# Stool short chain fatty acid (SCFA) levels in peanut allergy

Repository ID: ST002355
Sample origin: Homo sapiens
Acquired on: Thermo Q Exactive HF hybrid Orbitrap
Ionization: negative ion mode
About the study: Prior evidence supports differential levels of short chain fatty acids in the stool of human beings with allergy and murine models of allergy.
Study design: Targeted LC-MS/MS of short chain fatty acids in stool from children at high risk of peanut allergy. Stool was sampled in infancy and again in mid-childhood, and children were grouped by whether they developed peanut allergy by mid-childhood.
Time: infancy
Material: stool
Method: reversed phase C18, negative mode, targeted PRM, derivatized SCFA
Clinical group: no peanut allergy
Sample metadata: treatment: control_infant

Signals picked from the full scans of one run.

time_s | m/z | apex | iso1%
414 | 236.999 | 1.9e4 | -
414 | 169.091 | 1.9e4 | -
414 | 300.902 | 1.8e4 | -
414 | 305.001 | 1.8e4 | -
414 | 461.177 | 1.7e4 | -
414 | 153.052 | 1.7e4 | -
414 | 283.001 | 1.3e4 | -
414 | 198.922 | 1.3e4 | -
414 | 294.986 | 1.2e4 | -
415 | 250.995 | 2.7e4 | -
415 | 218.988 | 2.2e4 | -
415 | 322.022 | 2.0e4 | -
415 | 233.004 | 1.4e4 | -
415 | 224.999 | 2.8e4 | -
415 | 173.022 | 2.2e4 | -
415 | 197.109 | 2.2e4 | -
415 | 252.075 | 1.9e4 | -
415 | 388.012 | 1.4e4 | -
415 | 369.019 | 1.0e4 | -
415 | 313.031 | 1.8e4 | -
415 | 219.008 | 1.6e4 | -
415 | 154.995 | 1.1e4 | -
415 | 274.996 | 2.1e4 | -
415 | 254.917 | 1.5e4 | -
415 | 325.901 | 1.4e4 | -
415 | 249.019 | 1.3e4 | -
415 | 362.941 | 1.3e4 | -
415 | 286.912 | 1.0e4 | -
416 | 165.066 | 2.7e4 | -
416 | 245.047 | 2.4e4 | -
416 | 396.892 | 1.3e4 | -
416 | 342.825 | 1.2e4 | -
416 | 159.981 | 1.1e4 | -
416 | 488.829 | 1.0e4 | -
416 | 170.986 | 1.0e4 | -
416 | 314.993 | 2.7e4 | -
416 | 207.065 | 1.8e4 | -
416 | 479.092 | 1.5e4 | -
416 | 211.091 | 1.4e4 | -
416 | 307.965 | 1.3e4 | -
416 | 307.969 | 2.7e4 | -
416 | 192.077 | 1.7e4 | -
416 | 156.894 | 1.6e4 | -
416 | 186.888 | 1.5e4 | -
416 | 265.890 | 1.5e4 | -
416 | 203.218 | 1.3e4 | -
416 | 200.998 | 1.2e4 | -
416 | 176.817 | 2.9e4 | -
416 | 213.040 | 2.5e4 | -
416 | 306.050 | 2.0e4 | -
416 | 299.969 | 1.7e4 | -
416 | 152.046 | 1.6e4 | -
416 | 265.011 | 1.3e4 | -
416 | 207.278 | 1.1e4 | -
417 | 306.040 | 2.4e4 | -
417 | 334.935 | 2.2e4 | -
417 | 260.005 | 1.5e4 | -
417 | 272.899 | 1.2e4 | -
417 | 212.997 | 1.9e4 | -
417 | 219.045 | 1.4e4 | -
417 | 235.003 | 1.3e4 | -
417 | 375.878 | 1.1e4 | -
417 | 343.906 | 1.1e4 | -
417 | 173.081 | 1.0e4 | -
417 | 195.924 | 7.3e3 | -
417 | 150.998 | 6.8e3 | -
417 | 472.065 | 2.5e4 | -
417 | 342.967 | 2.1e4 | -
417 | 232.932 | 1.6e4 | -
417 | 474.061 | 1.3e4 | -
417 | 311.834 | 1.1e4 | -
417 | 193.932 | 9.9e3 | -
418 | 180.923 | 1.8e4 | -
418 | 307.875 | 1.6e4 | -
418 | 182.921 | 1.4e4 | -
418 | 226.918 | 1.2e4 | -
418 | 224.921 | 1.1e4 | -
418 | 307.891 | 1.1e4 | -
418 | 209.921 | 8.5e3 | -
418 | 159.065 | 8.4e3 | -
418 | 165.055 | 7.5e3 | -
418 | 178.993 | 1.9e4 | -
418 | 233.003 | 1.4e4 | -
418 | 236.759 | 1.4e4 | -
418 | 164.895 | 1.3e4 | -
418 | 228.964 | 9.8e3 | -
418 | 189.870 | 9.7e3 | -
418 | 287.913 | 8.6e3 | -
418 | 296.890 | 8.5e3 | -
418 | 361.873 | 1.6e4 | -
418 | 308.998 | 9.9e3 | -
418 | 352.872 | 9.4e3 | -
418 | 199.002 | 8.7e3 | -
418 | 321.912 | 7.3e3 | -
419 | 263.035 | 6.3e3 | -
419 | 175.968 | 6.5e3 | -
419 | 154.991 | 6.2e3 | -
419 | 185.023 | 6.1e3 | -
419 | 274.020 | 7.9e3 | -
419 | 180.812 | 7.1e3 | -
419 | 226.901 | 8.6e3 | -
419 | 195.004 | 6.2e3 | -
420 | 155.012 | 7.5e3 | -
420 | 221.024 | 6.6e3 | -
420 | 221.842 | 6.5e3 | -
420 | 201.018 | 6.2e3 | -
420 | 171.931 | 6.1e3 | -
420 | 370.887 | 6.0e3 | -
420 | 213.055 | 2.0e4 | -
420 | 176.883 | 1.0e4 | -
421 | 235.990 | 2.3e4 | -
421 | 309.857 | 1.3e4 | -
421 | 283.947 | 9.0e3 | -
421 | 185.027 | 6.4e3 | -
421 | 207.984 | 8.6e3 | -
421 | 307.856 | 7.3e3 | -
421 | 231.009 | 7.2e3 | -
421 | 301.918 | 1.8e4 | -
421 | 219.845 | 9.2e3 | -
421 | 222.983 | 8.3e3 | -
421 | 236.002 | 7.2e3 | -
422 | 335.100 | 1.4e4 | -
422 | 164.897 | 7.4e3 | -
422 | 168.980 | 6.6e3 | -
422 | 165.894 | 1.9e4 | -
422 | 263.890 | 1.3e4 | -
423 | 261.893 | 1.8e4 | -
423 | 270.056 | 8.9e3 | -
423 | 190.993 | 6.5e3 | -
423 | 235.850 | 6.3e3 | -
423 | 155.865 | 7.1e3 | -
423 | 170.833 | 2.0e4 | -
423 | 216.993 | 5.7e3 | -
424 | 235.862 | 2.3e4 | -
424 | 253.861 | 6.7e3 | -
424 | 161.002 | 5.7e3 | -
424 | 267.848 | 2.3e4 | -
424 | 207.878 | 8.5e3 | -
424 | 373.011 | 5.7e3 | -
424 | 333.898 | 9.3e3 | -
425 | 469.281 | 1.3e4 | -
425 | 269.845 | 6.4e3 | -
425 | 260.999 | 6.1e3 | -
425 | 263.035 | 6.1e3 | -
425 | 219.862 | 1.3e4 | -
425 | 289.041 | 7.1e3 | -
425 | 280.058 | 2.4e4 | -
425 | 223.028 | 2.3e4 | -
425 | 378.053 | 1.1e4 | -
425 | 288.044 | 1.1e4 | -
425 | 220.036 | 1.0e4 | -
426 | 403.075 | 2.8e4 | -
426 | 376.040 | 2.0e4 | -
426 | 458.015 | 1.5e4 | -
426 | 438.968 | 1.5e4 | -
426 | 203.844 | 1.3e4 | -
426 | 485.002 | 1.3e4 | -
426 | 341.076 | 1.1e4 | -
426 | 476.054 | 9.0e3 | -
426 | 208.036 | 7.5e3 | -
426 | 326.063 | 6.5e3 | -
426 | 254.892 | 5.9e3 | -
426 | 337.889 | 5.8e3 | -
426 | 219.923 | 5.8e3 | -
426 | 436.970 | 2.0e4 | -
426 | 354.058 | 1.3e4 | -
426 | 398.038 | 1.1e4 | -
426 | 277.016 | 9.1e3 | -
426 | 178.025 | 8.1e3 | -
426 | 266.042 | 7.7e3 | -
426 | 309.050 | 7.0e3 | -
426 | 295.882 | 6.1e3 | -
426 | 385.170 | 9.8e3 | -
426 | 309.880 | 7.0e3 | -
426 | 387.010 | 6.2e3 | -
426 | 242.014 | 5.8e3 | -
427 | 225.915 | 9.2e3 | -
427 | 226.927 | 7.1e3 | -
427 | 180.812 | 6.0e3 | -
427 | 202.918 | 5.8e3 | -
427 | 195.003 | 7.0e3 | -
427 | 333.938 | 6.8e3 | -
427 | 279.110 | 8.4e3 | -
427 | 269.103 | 6.1e3 | -
428 | 259.856 | 7.2e3 | -
428 | 320.904 | 5.8e3 | -
428 | 235.861 | 2.1e4 | -
428 | 187.873 | 1.4e4 | -
428 | 212.911 | 6.2e3 | -
428 | 218.963 | 7.4e3 | -
428 | 317.151 | 7.0e3 | -
429 | 362.147 | 3.0e4 | 19
429 | 259.816 | 1.4e4 | -
429 | 251.822 | 7.7e3 | -
429 | 172.929 | 6.4e3 | -
429 | 190.993 | 6.3e3 | -
429 | 195.025 | 8.9e3 | -
429 | 186.982 | 6.3e3 | -
429 | 229.937 | 6.3e3 | -
429 | 355.862 | 6.1e3 | -
